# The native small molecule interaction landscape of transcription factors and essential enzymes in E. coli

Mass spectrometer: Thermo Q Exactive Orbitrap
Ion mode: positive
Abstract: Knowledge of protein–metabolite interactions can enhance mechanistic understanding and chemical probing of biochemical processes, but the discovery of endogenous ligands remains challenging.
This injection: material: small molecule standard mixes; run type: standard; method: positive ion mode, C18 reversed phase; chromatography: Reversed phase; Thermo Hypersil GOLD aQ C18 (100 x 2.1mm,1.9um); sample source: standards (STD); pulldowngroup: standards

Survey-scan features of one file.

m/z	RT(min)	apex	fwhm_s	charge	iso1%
368.901	2.19	7.4e4	6	-	-
240.016	2.19	7.2e4	4	-	-
304.155	2.19	6.8e4	4	-	-
376.986	2.19	6.6e4	4	-	-
247.169	2.19	6.6e4	18	-	-
253.987	2.19	6.6e4	4	-	-
353.044	2.19	6.0e4	18	-	-
220.974	2.19	5.8e4	5	-	-
220.076	2.19	5.7e4	4	-	-
228.032	2.19	5.6e4	4	-	-
250.037	2.19	5.6e4	4	-	-
239.013	2.19	5.4e4	4	-	-
259.025	2.19	5.3e4	6	-	-
229.029	2.19	4.6e4	4	-	-
208.990	2.19	4.0e4	4	-	-
305.157	2.19	3.5e4	22	-	-
314.848	2.19	2.7e4	12	-	-
266.974	2.19	2.6e4	19	-	-
318.170	2.21	2.4e5	5	-	-
360.039	2.21	4.0e4	17	-	-
392.832	2.21	3.0e4	44	-	-
357.040	2.21	2.8e4	15	-	-
329.178	2.21	2.3e4	7	-	-
283.885	2.22	1.4e5	129	-	-
355.045	2.22	4.6e4	23	-	-
334.808	2.22	3.7e4	83	-	-
480.213	2.24	1.8e5	6	1	26
240.610	2.24	1.1e5	7	-	-
298.910	2.24	1.0e5	97	-	-
246.902	2.29	1.3e5	158	-	-
491.204	2.29	5.2e4	23	-	-
392.288	2.29	2.3e4	9	-	-
257.905	2.29	2.2e4	13	-	-
319.793	2.29	2.2e4	10	-	-
166.967	2.29	2.1e4	5	-	-
354.769	2.29	2.0e4	11	-	-
194.966	2.29	1.9e4	9	-	-
508.947	2.31	2.8e5	4	1	25
365.081	2.31	2.6e5	4	-	-
389.016	2.31	2.5e5	4	-	-
